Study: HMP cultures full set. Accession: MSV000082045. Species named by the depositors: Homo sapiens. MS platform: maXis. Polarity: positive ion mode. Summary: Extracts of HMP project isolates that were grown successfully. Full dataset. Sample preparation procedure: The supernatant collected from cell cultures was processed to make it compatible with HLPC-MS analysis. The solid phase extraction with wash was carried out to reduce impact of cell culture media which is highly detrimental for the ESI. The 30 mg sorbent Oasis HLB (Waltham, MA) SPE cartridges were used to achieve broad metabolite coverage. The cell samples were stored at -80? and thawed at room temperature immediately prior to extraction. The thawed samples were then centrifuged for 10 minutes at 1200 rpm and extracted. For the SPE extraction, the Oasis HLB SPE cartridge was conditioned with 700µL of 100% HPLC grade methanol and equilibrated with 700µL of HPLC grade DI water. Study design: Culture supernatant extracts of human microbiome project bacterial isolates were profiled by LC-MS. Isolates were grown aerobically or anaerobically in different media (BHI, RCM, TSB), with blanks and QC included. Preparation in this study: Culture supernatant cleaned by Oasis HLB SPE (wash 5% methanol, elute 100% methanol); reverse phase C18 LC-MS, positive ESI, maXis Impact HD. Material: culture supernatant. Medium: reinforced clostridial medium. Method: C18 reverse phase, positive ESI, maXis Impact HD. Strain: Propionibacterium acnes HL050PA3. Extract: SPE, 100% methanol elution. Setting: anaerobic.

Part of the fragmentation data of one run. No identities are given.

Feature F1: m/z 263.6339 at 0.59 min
mass	Height
110.0704	100.0
227.1135	85.2
86.0953	58.6
143.1178	44.2
84.0434	41.8
244.1726	18.5
232.1159	17.3
262.0894	17.3
262.1096	15.3
141.0639	14.9
86.0812	13.7
199.1139	13.7
111.0734	13.3
83.0568	12.9
123.0549	12.9
139.0687	12.5
252.1571	12.0
87.0516	11.6
93.0434	11.6
235.0077	11.6
116.0686	11.2
183.0802	11.2
111.0854	10.8
157.1393	10.8
209.0900	10.8
245.0827	10.4
90.0581	10.0
112.0260	10.0
221.9635	10.0
233.1159	9.6
82.0543	9.2
120.0786	9.2
209.1084	9.2
215.1311	9.2
96.0614	8.8
138.0643	8.8

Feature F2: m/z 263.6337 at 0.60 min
mass	Height
110.0725	100.0
84.0434	55.8
227.1122	42.8
195.1249	23.0
210.1019	18.0
104.9615	17.5
141.0660	16.6
86.0942	15.7
136.0247	15.7
245.1333	14.7
251.1482	14.3
225.0426	13.8
138.0788	13.4
120.0866	12.9
134.0987	12.9
196.0692	12.9
237.0238	12.4
102.0530	12.0
182.1321	12.0
196.1118	12.0
107.0482	11.5
111.0424	11.5
178.0605	11.5
109.0887	11.1
130.0499	11.1
156.0692	10.6
225.1047	10.6
124.0383	10.1
124.0736	10.1
166.0617	10.1
170.0554	10.1
220.1071	10.1
90.0510	9.7
107.0354	9.7
114.0246	9.7
132.9042	9.7

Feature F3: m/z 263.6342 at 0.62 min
mass	Height
110.0698	100.0
84.0424	47.7
227.1105	36.5
102.0530	25.7
251.1476	20.6
199.1105	19.6
141.0664	18.7
166.0611	18.2
86.0954	15.4
227.1433	14.5
129.1022	12.4
157.1277	10.3
228.1175	10.0
124.0423	9.1
147.1104	8.9
214.0815	8.9
113.0633	8.6
143.1174	8.6
202.0885	8.4
226.0178	8.4
237.1592	8.4
182.1321	8.2
110.9796	7.9
169.0613	7.9
246.1054	7.9
148.0360	7.7
81.0380	7.2
114.0741	7.2
144.0853	7.0
200.0740	7.0
220.1200	7.0
252.1403	7.0
254.0954	7.0
261.8187	7.0
107.0480	6.8
118.0554	6.8

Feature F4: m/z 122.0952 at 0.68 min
mass	Height
105.0681	100.0
96.0417	11.7
106.0716	8.1
103.0539	7.2

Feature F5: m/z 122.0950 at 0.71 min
mass	Height
105.0688	100.0
122.0942	12.5
120.0000	11.1
79.0513	9.3
96.0457	6.7
77.0635	6.4
109.9416	6.4

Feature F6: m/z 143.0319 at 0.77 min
mass	Height
143.0321	100.0
113.9605	11.1
90.9477	5.2
114.9623	4.5
100.0183	4.0
118.9414	3.4
124.9711	3.4
138.9922	3.4
112.9558	3.1
128.9362	2.8
97.9741	2.0

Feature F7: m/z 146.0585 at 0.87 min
mass	Height
146.0587	100.0
118.0635	55.0
140.0765	6.9
113.0556	5.6
99.0434	4.7
117.0582	4.6
119.0630	3.9
91.0525	3.7
98.0327	2.3
106.0085	2.2
144.0705	1.8
131.0620	1.4
130.1734	1.4
136.9518	1.4
130.0855	1.3
79.0168	1.3

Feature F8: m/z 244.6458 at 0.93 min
mass	Height
197.0908	100.0
141.0648	17.7
198.0951	12.2
243.1391	9.8
121.0638	8.5
217.1335	7.9
151.0816	7.1
86.0608	5.8
227.1432	4.8
128.9861	4.5
130.0627	4.4
147.0745	4.4
181.1324	4.4
123.0921	4.3
151.0403	4.3
169.1142	4.0
84.0786	3.9
136.0588	3.9
131.0475	3.8
207.1224	3.8
148.1007	3.6
128.0465	3.5
216.0955	3.4
119.0511	3.3
136.0741	3.3
141.0966	3.3
231.0351	3.3
196.0717	3.1
158.0601	3.0
182.1142	3.0
229.1035	3.0
111.9464	2.9
161.9674	2.9
170.0241	2.9
228.1463	2.9
147.1141	2.8

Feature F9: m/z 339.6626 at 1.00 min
mass	Height
120.0793	100.0
171.1116	30.6
177.1005	30.4
238.1220	18.6
175.1180	10.9
86.0943	9.6
233.1109	9.3
84.0429	9.1
245.0742	8.5
155.0806	8.2
263.0858	8.0
323.9833	7.4
84.9575	7.0
121.0858	7.0
127.0370	7.0
181.0633	7.0
110.0705	6.9
173.0760	6.7
245.0962	6.7
129.0966	6.5
158.0893	6.1
171.0723	5.9
227.0957	5.9
231.0596	5.9
294.0710	5.9
321.1486	5.9
130.0598	5.8
120.0434	5.6
205.1078	5.6
153.0658	5.4
154.0659	5.4
165.0597	5.4
319.1517	5.4
94.0616	5.2
130.0898	5.2
253.1210	5.2

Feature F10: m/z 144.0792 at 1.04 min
mass	Height
144.0795	100.0
99.0435	5.6
117.0664	4.9
130.0278	4.4
79.0521	4.3
122.0180	4.1
92.0464	3.7
81.0298	3.2
109.0289	3.2
103.0517	3.0
118.0676	3.0
115.0502	2.9
91.0532	2.5

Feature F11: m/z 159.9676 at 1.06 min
mass	Height
144.0792	100.0
143.0142	13.5
128.9538	9.6
130.0617	7.8
141.9528	7.8
118.0662	7.5
146.9628	7.5
128.0525	6.7
90.9499	6.5
115.0367	6.2
145.0666	6.2
145.0881	6.2
116.0163	6.0
132.0802	5.7
133.0703	5.2
89.9338	4.4
144.0335	4.1
150.9529	4.1
131.9756	2.9

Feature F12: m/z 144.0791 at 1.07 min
mass	Height
144.0804	100.0
131.0227	7.2
128.0636	6.9
88.9307	5.7
87.0262	5.1
122.0093	5.1
101.9872	4.8
91.0542	4.2
102.9716	3.4
115.0589	3.0
118.9557	3.0
115.0194	2.7
117.0551	2.5
118.0588	2.5

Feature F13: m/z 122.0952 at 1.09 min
mass	Height
105.0681	100.0
122.0965	36.5
103.0510	9.0
78.0428	8.7
91.0521	7.7
98.9417	4.8

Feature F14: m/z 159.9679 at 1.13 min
mass	Height
143.0129	100.0
159.9700	18.1
141.0887	11.7
113.9646	10.1
116.9735	8.9
136.1006	8.9
132.9466	8.6
137.9872	8.3
116.0008	8.0
145.0830	8.0
136.9507	7.7
88.9304	7.1
120.9451	7.1
138.0462	7.1
146.9584	7.1
118.0625	6.8
128.9451	6.8
139.0168	6.8
145.0489	6.8
98.9758	6.1
136.0541	6.1
148.9735	6.1
107.9492	5.5
115.0072	5.5
115.0210	5.5

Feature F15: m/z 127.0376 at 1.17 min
mass	Height
127.0384	100.0
109.0253	31.2
84.9593	27.5
100.0732	7.9
79.0099	6.6
101.0203	5.6
84.0432	5.3
102.9701	4.5
105.0150	3.2

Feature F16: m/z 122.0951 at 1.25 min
mass	Height
105.0669	100.0
122.0962	24.7
79.0488	7.3
106.0695	5.0

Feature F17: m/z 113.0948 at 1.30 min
mass	Height
113.0946	100.0
95.0845	19.9
100.9880	11.5
90.9453	11.1
100.9417	5.0

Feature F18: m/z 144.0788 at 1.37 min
mass	Height
144.0793	100.0
77.0383	5.1
101.0150	4.2
117.0735	4.2
100.0180	3.5
103.0494	3.5
135.9487	3.2

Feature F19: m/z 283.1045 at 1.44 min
mass	Height
283.1016	100.0
186.1499	13.4
150.0703	12.6
130.0634	12.3
116.0703	11.9
218.0300	11.5
278.1424	11.5
120.0819	10.7
169.0761	10.7
128.9863	10.3
217.1277	10.3
252.0715	10.3
281.2373	9.6
136.9303	8.8
231.0335	8.8
157.1041	8.4
199.9982	8.4
208.0700	8.0
234.0739	8.0
263.1057	8.0
267.1128	8.0
95.0858	7.7
129.0657	7.7
108.0504	7.3
206.0705	7.3
101.0710	6.9
191.0441	6.5
191.1666	6.5
239.0509	6.1
253.0806	6.1
255.0793	5.4

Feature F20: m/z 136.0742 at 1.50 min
mass	Height
91.0524	100.0
136.0753	61.6
119.0404	5.8
99.0416	4.8
90.9853	4.3
94.0404	4.3

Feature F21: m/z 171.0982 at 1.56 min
mass	Height
171.0986	100.0
84.9607	6.5
114.0744	5.4
157.0550	4.8

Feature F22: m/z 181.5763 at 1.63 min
mass	Height
121.0501	100.0
112.0481	39.5
169.0782	25.2
151.0721	17.3
90.9451	16.7
177.0130	16.7
112.1037	15.0
153.1388	13.3
159.9660	12.9
160.9611	12.2
104.0554	11.6
135.0927	11.2
126.0496	10.5
95.9774	9.5
112.9549	9.2
158.9674	9.2
128.9348	8.8
132.9770	8.5
151.0269	8.5
83.0696	7.5
108.0366	7.5
136.0740	7.5
136.0987	7.5
154.1484	7.5
138.0686	7.1
108.9549	6.8
171.0340	6.5
113.9612	6.1
115.0724	6.1
138.0888	5.8
97.0601	5.4
141.0607	5.4
144.0788	5.1
122.0363	4.4
122.0655	4.4

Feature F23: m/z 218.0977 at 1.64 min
mass	Height
113.0351	100.0
122.0406	66.0
170.0690	57.0
161.0629	44.2
189.0443	31.1
207.0498	13.4
171.0298	13.1
124.9869	12.3
142.9987	11.7
115.0779	9.8
152.0631	9.0
97.0629	7.0
84.9582	6.0
132.0530	5.8
154.0352	5.8
177.0414	5.7
123.0339	5.4
126.9712	5.2
143.0558	5.2
115.0328	5.1
170.0406	5.1
192.0118	5.1
151.1264	4.6
86.0164	4.4
88.0232	4.4
130.0627	4.4
143.9746	4.4
148.0611	4.4
121.9410	4.1
146.9941	4.1
179.0252	3.3
197.0720	3.3
87.0821	3.2
145.0804	3.2
161.0092	3.2
179.0632	3.2

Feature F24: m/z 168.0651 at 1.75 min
mass	Height
168.0632	100.0
126.0526	86.2
162.9669	27.6
125.0631	26.7
84.9593	17.6
93.0358	13.8
126.9544	10.0
98.0531	9.0
125.9758	8.1
125.9625	6.7
154.9699	5.7
126.1299	5.2

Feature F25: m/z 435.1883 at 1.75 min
mass	Height
321.1221	100.0
339.1322	87.6
293.1224	52.4
161.0484	44.4
189.0420	34.4
143.0365	31.3
207.0530	23.8
171.0334	22.1
303.1071	21.5
275.1189	18.2
247.1238	18.0
322.1256	17.0
225.0629	16.7
433.2196	15.9
179.0554	11.4
153.0242	11.0
319.0548	10.7
340.1310	10.1
367.1937	9.0
150.0242	8.8
205.8060	8.1
146.9933	7.5
128.9844	7.3
294.1375	7.3
226.1129	6.7
143.0767	6.4
231.1152	6.4
253.0997	6.0
158.0850	5.8
255.0796	5.8
231.0953	5.6
236.0529	5.6
303.0483	5.6
319.1221	5.6
432.7377	5.6
180.0634	5.4

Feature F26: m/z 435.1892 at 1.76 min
mass	Height
339.1348	100.0
321.1218	89.9
293.1266	50.0
161.0474	28.1
207.0523	27.6
189.0412	24.4
275.1188	24.2
179.0568	22.4
225.0643	21.8
433.2203	19.2
171.0333	17.5
208.0582	16.9
322.1250	16.3
143.0343	16.2
303.1113	16.1
247.1237	14.4
153.0172	12.1
211.1503	10.5
227.1429	10.4
158.0884	8.9
294.1266	8.6
340.1374	7.7
231.1083	6.9
235.0430	6.6
257.1021	6.4
304.1115	6.2
319.0558	6.1
84.0794	5.8
120.0822	5.3
190.0395	5.3
230.1160	5.2
275.0661	5.2
211.0977	4.9
171.1494	4.6
344.1400	4.6
402.2223	4.6

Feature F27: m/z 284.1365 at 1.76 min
mass	Height
218.0968	100.0
170.0681	93.3
161.0638	82.1
155.0675	35.4
243.0534	31.8
207.0523	23.9
189.0434	21.2
115.0740	18.7
261.0640	18.6
113.0344	16.3
122.0418	16.1
227.1363	14.8
128.9834	13.8
152.0604	12.4
275.1141	11.7
171.0291	10.0
225.0597	10.0
171.0695	9.8
104.0284	9.6
124.9890	8.7
97.0642	8.6
172.0712	8.5
116.0796	8.1
179.0140	7.6
179.0630	7.2
153.0184	7.0
143.0357	6.3
146.9955	6.0
173.0812	6.0
220.0943	5.9
233.0689	5.9
91.0528	5.7
219.1035	5.7
227.1024	5.7
262.0681	5.5
163.0578	5.3

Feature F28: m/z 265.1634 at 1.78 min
mass	Height
87.0786	100.0
120.0797	30.5
133.0853	26.1
246.0884	25.0
105.0909	20.0
203.0720	9.7
121.0827	8.6
227.1350	8.6
209.0624	8.4
195.0783	8.0
170.0508	7.8
166.0866	7.6
151.1007	6.9
82.0634	6.7
161.0846	6.7
150.0519	5.9
158.0560	5.9
117.0715	5.5
161.0489	5.5
192.0469	5.5
263.0891	5.3
90.9027	5.1
116.0657	5.1
166.9244	4.6
131.0692	4.4
150.9111	4.4
154.1056	4.4
195.1466	4.0
229.1133	4.0
136.0383	3.8
92.0541	3.6
239.0864	3.6
91.0543	2.9
154.0728	2.9
124.0819	2.3

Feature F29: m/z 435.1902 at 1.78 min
mass	Height
339.1297	100.0
321.1196	91.1
293.1270	64.6
161.0471	42.5
189.0426	34.8
207.0525	29.8
143.0377	28.7
225.0651	28.2
275.1145	27.3
171.0307	25.6
303.1070	21.9
179.0578	18.4
227.1351	18.2
153.0207	17.6
433.2160	15.1
322.1237	12.7
120.0798	10.7
125.0268	9.7
247.1156	9.1
255.0813	9.0
319.0653	8.1
208.0574	7.5
86.0954	6.6
150.0293	5.5
159.0324	5.5
294.1275	5.3
317.0270	5.1
340.1353	5.1
229.1117	5.0
313.0792	5.0
231.0966	4.7
84.9614	4.5
225.1198	4.4
207.0890	4.3
176.0113	4.2
205.0888	4.2

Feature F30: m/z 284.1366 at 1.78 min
mass	Height
218.0995	100.0
161.0643	71.5
170.0690	67.4
189.0393	22.1
155.0660	22.0
171.0338	20.8
207.0535	18.9
115.0764	16.4
261.0596	15.6
227.1352	14.4
113.0341	13.1
209.0915	11.6
225.0638	10.7
243.0532	10.6
152.0553	9.8
110.9747	9.1
153.0217	8.2
128.9835	8.1
179.0569	7.2
244.0630	7.1
143.0371	7.0
179.0208	6.9
87.0781	6.7
219.0999	6.7
227.1042	6.7
142.9998	6.6
197.0832	5.8
95.0239	5.7
279.0749	5.7
122.0397	5.6
116.0735	5.4
124.9890	5.4
146.9948	5.1
171.0684	5.1
275.1132	5.0
133.0834	4.3

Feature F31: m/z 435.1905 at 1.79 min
mass	Height
321.1213	100.0
339.1320	89.6
293.1263	68.2
189.0426	25.4
207.0525	25.2
143.0370	23.5
161.0477	23.3
275.1166	18.8
303.1136	18.7
179.0590	17.4
247.1206	16.6
433.2227	13.8
294.1263	12.9
171.0309	11.2
322.1261	11.2
253.0575	9.5
235.0459	8.9
225.0635	8.8
227.1370	7.1
340.1354	7.1
341.1333	6.5
229.1115	5.4
304.1124	5.4
120.0798	5.2
319.0605	4.9
211.1395	4.7
153.0213	4.2
208.0586	4.1
311.1338	4.0
417.2026	3.8
255.0819	3.5
257.1274	3.1
352.1055	3.1
84.9555	3.0
301.0845	3.0
360.6920	3.0

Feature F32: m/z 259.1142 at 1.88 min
mass	Height
259.1114	100.0
112.0877	15.3
223.1704	15.3
136.0598	14.6
235.0483	14.2
130.0845	12.3
85.0628	11.1
195.1451	10.7
130.0601	10.3
165.9594	10.3
204.8602	10.3
252.1333	9.6
254.0570	9.6
253.0611	9.2
120.0788	8.8
238.1509	8.8
144.0754	8.0
242.1598	8.0
155.0824	7.7
188.0680	7.7
215.9444	7.7
216.1112	7.7
225.1745	7.7
217.0267	7.3
225.0571	6.9
236.0520	6.9
168.9861	6.1
88.0714	4.6

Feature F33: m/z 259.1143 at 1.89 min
mass	Height
259.1135	100.0
84.0770	14.6
85.0889	12.2
129.1010	9.5
244.1279	7.5
197.1368	6.6
207.0588	6.6
140.0528	6.4
192.0574	6.4
233.0752	6.2
234.0642	6.2
120.0914	5.8
152.0566	5.3
247.0206	5.3
210.0374	5.1
139.0838	4.9
156.9792	4.7
171.0271	4.7
173.0889	4.6
253.0569	4.4
130.0817	4.2
239.1131	4.2
110.0588	4.0
198.1308	4.0
192.0069	3.8
213.1579	3.8
84.9587	3.6
131.0953	3.6
198.0952	3.6
215.1792	3.6
86.0972	3.5
228.0619	3.5
237.1033	3.3
241.1563	3.3
186.1352	2.9
170.0387	2.7

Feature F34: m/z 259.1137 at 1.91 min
mass	Height
259.1138	100.0
129.1013	11.2
84.0790	10.2
147.1124	6.2
130.0975	5.3
136.0738	5.0
86.0921	4.8
256.1430	3.5
85.0818	3.2
158.0896	3.2
237.1201	3.2
190.0452	3.1
195.0832	3.0
136.0388	2.9
228.1004	2.9
84.0496	2.8
102.0601	2.8
257.1043	2.8
115.1119	2.6
120.0778	2.6
85.0670	2.5
201.1226	2.5
235.0733	2.5
128.9773	2.4
137.1082	2.3
197.1499	2.3
132.0797	2.2
153.0239	2.0
186.1171	2.0
196.1489	2.0
242.1425	2.0
172.9857	1.9
234.9708	1.9
235.0446	1.9
241.1578	1.9
168.1285	1.8

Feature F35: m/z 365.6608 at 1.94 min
mass	Height
136.0715	100.0
119.0501	20.4
173.0517	18.0
311.2145	17.7
161.0417	16.1
184.9223	14.9
145.0664	14.1
202.1437	14.1
317.1029	13.7
124.0513	13.3
135.0657	13.3
308.1442	13.3
225.0008	12.9
244.0784	12.9
251.1112	12.5
326.0855	12.2
334.2020	11.8
127.0852	11.4
165.0518	11.4
209.0342	11.4
334.1585	11.4
286.1561	11.0
344.0626	11.0
85.0854	10.6
299.0893	10.6
365.6641	10.6
130.1227	10.2
185.1274	10.2
214.0386	10.2
100.0366	9.8
132.1042	9.8
177.0667	9.8
183.0734	9.4
265.1349	9.4
325.6601	9.4
333.8383	9.4

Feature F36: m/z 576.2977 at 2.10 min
mass	Height
314.1686	100.0
576.2944	57.7
266.1238	32.7
419.7146	26.7
376.1853	24.4
350.1384	23.5
229.1546	23.4
315.1764	21.6
110.0730	21.3
120.0430	21.3
213.1213	20.7
331.1586	20.2
226.1207	20.0
428.2105	17.2
217.1233	17.1
235.1172	17.1
245.1323	15.1
155.0891	14.8
332.1196	14.8
405.7215	14.1
420.2209	13.9
201.1195	13.4
129.0996	12.7
156.0895	12.3
157.0968	12.3
185.0929	11.4
127.0856	11.2
197.0984	10.7
468.2464	10.5
84.0419	10.0
175.1056	10.0
207.1244	9.3
420.7192	9.1
363.1741	9.0
470.2325	9.0
259.1324	8.8

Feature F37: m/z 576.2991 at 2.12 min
mass	Height
314.1696	100.0
576.2940	54.9
110.0704	39.1
217.1223	28.1
229.1556	26.0
419.7166	25.9
266.1263	25.5
315.1695	24.7
350.1378	22.4
235.1151	21.2
155.0905	20.3
468.2395	20.3
420.2160	18.7
573.3112	16.7
428.2128	15.2
267.1256	14.9
363.1726	14.9
226.1160	14.3
120.0448	13.8
406.2237	13.2
213.1259	13.0
376.1924	12.2
127.0854	11.7
207.1221	10.6
98.0612	10.5
331.1561	10.3
332.1266	10.1
120.0782	9.0
245.1210	8.7
351.1396	8.7
157.0974	8.2
294.1158	8.1
84.0436	7.9
230.1563	7.7
209.0878	7.4
514.2884	7.0

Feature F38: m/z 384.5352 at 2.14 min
mass	Height
110.0692	100.0
363.1754	77.0
86.0941	39.7
155.0908	27.4
217.1134	26.1
315.1501	25.8
363.6756	24.2
84.0425	22.2
259.1333	22.2
266.1230	21.4
101.0685	17.0
249.0977	14.6
270.8112	11.4
235.1134	10.7
301.1481	10.2
349.1796	10.2
183.1465	9.5
129.1008	9.4
93.0434	9.1
207.1221	8.9
181.0926	8.7
120.0790	8.3
296.1581	8.3
237.1234	8.2
199.1028	7.6
218.1208	7.6
314.1718	7.5
84.0789	7.3
180.1076	6.5
191.0842	6.2
345.1679	6.1
111.0723	5.7
102.0520	5.6
373.2031	5.6
233.1058	5.5
368.7953	5.3

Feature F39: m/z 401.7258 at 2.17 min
mass	Height
244.1278	100.0
84.0793	35.0
147.0746	26.7
129.1012	23.9
299.2068	20.8
136.0712	17.0
227.1025	14.5
396.2604	11.3
281.1956	9.1
130.0488	9.0
245.1320	8.9
181.1345	8.7
261.1235	6.9
233.1269	6.2
84.0438	5.2
266.1662	4.3
397.2583	4.2
182.1274	4.1
282.1806	4.0
115.0861	3.9
183.1478	3.7
271.2081	3.7
300.2105	3.5
183.1123	3.4
101.1071	3.3
155.1180	3.0
264.1708	2.9
172.1438	2.8
247.1437	2.6
148.0784	2.2
86.0948	2.1
344.2021	2.0

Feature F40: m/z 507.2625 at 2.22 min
mass	Height
507.2611	100.0
129.1009	87.4
86.0941	65.0
110.0692	58.6
127.0834	46.1
84.0791	39.2
443.2234	37.3
136.0740	27.7
244.1584	21.3
86.0590	21.1
195.0820	20.3
155.0788	20.1
443.7289	20.1
420.2209	19.6
143.0787	18.9
167.0770	18.2
171.1113	17.0
101.0660	14.7
171.0724	14.4
130.0954	14.2
147.1111	14.2
181.0927	14.2
279.1257	13.9
177.1028	13.5
325.1578	13.5
237.1321	13.3
266.1637	13.2
501.2638	12.3
504.2641	12.3
187.1018	12.0
350.6923	12.0
180.0797	11.8
205.0955	11.8
248.1512	11.8
419.2061	11.8
323.1871	11.6
